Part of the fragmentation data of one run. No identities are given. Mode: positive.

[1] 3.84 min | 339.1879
Product m/z	133.1058	176.0917	211.0603	278.0854	318.1229	318.9286	331.2493	337.1577	337.2031	339.1875
Abund	0.41	0.41	0.40	0.40	0.47	0.44	0.38	0.40	0.41	1.00

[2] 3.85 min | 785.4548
Product m/z	408.9312	473.8456	525.2921	640.0460	650.1388	671.9009	688.7341	743.3981	780.6910	785.4498
Abund	0.10	0.09	0.08	0.08	0.12	0.09	0.09	0.13	0.13	1.00

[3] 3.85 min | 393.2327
Product m/z	85.0671	87.0432	133.0937	166.0935	221.1406	225.8622	230.1416	243.1526	254.1379	391.1587
Abund	0.46	0.51	0.99	1.00	0.46	0.44	0.48	0.49	0.46	0.54

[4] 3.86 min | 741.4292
Product m/z	271.0594	307.0957	468.2298	532.0646	627.5635	718.8408	721.4701	722.3679	735.7178	739.3475
Abund	0.70	0.94	0.70	0.69	0.70	0.69	1.00	0.80	0.77	0.77

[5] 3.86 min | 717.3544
Product m/z	124.0458	147.0460	221.0844	301.1060	309.1205	528.3277	599.5195	714.3929	714.8919	717.3523
Abund	0.24	0.12	0.14	0.16	0.14	0.14	0.13	0.12	0.24	1.00

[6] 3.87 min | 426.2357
Product m/z	133.0843	142.0061	210.1195	232.1239	315.1679	403.6836	423.7235	423.9805	424.2133	426.2363
Abund	0.11	0.14	0.13	0.12	0.12	0.12	0.11	0.11	0.12	1.00

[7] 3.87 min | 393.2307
Product m/z	89.0738	133.0849	186.1062	208.1209	232.1192	296.1810	307.1447	362.1872	373.0780	373.1894
Abund	0.84	0.98	0.98	0.90	0.89	1.00	0.94	1.00	0.89	0.87

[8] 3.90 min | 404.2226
Product m/z	89.0617	133.0832	177.1120	210.1254	276.1060	348.6931	358.8492	395.2054	402.2166	404.2180
Abund	0.30	0.61	0.50	0.30	0.30	0.33	0.29	0.31	0.30	1.00

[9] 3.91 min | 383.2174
Product m/z	146.0907	155.0978	165.0998	177.1518	193.0866	256.8308	285.1312	360.2483	381.2077	383.2133
Abund	0.18	0.16	0.16	0.17	0.18	0.16	0.17	0.15	0.17	1.00

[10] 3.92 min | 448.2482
Product m/z	89.0594	129.1161	188.1085	210.1166	277.1544	376.2154	408.3363	425.1797	445.2318	448.2471
Abund	0.05	0.05	0.05	0.05	0.06	0.05	0.05	0.05	0.06	1.00

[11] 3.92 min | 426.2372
Product m/z	90.9817	133.0904	135.0542	144.0755	199.1274	210.1109	219.1429	423.7184	424.2476	426.2321
Abund	0.12	0.16	0.12	0.12	0.12	0.15	0.13	0.13	0.13	1.00

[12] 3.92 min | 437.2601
Product m/z	89.0601	129.0890	142.0795	230.1297	231.7921	252.1665	254.1602	318.3750	335.3490	361.1697
Abund	1.00	0.99	0.64	0.82	0.75	0.75	0.75	0.62	0.71	0.62

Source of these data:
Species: Homo sapiens
Instrument: maXis
Sample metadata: material: hand skin swab; extract: ethanol-water (1:1); clinical group: healthy; method: C18 reverse phase, ESI positive, maXis
Study: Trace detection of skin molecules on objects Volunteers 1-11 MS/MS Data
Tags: proteomics
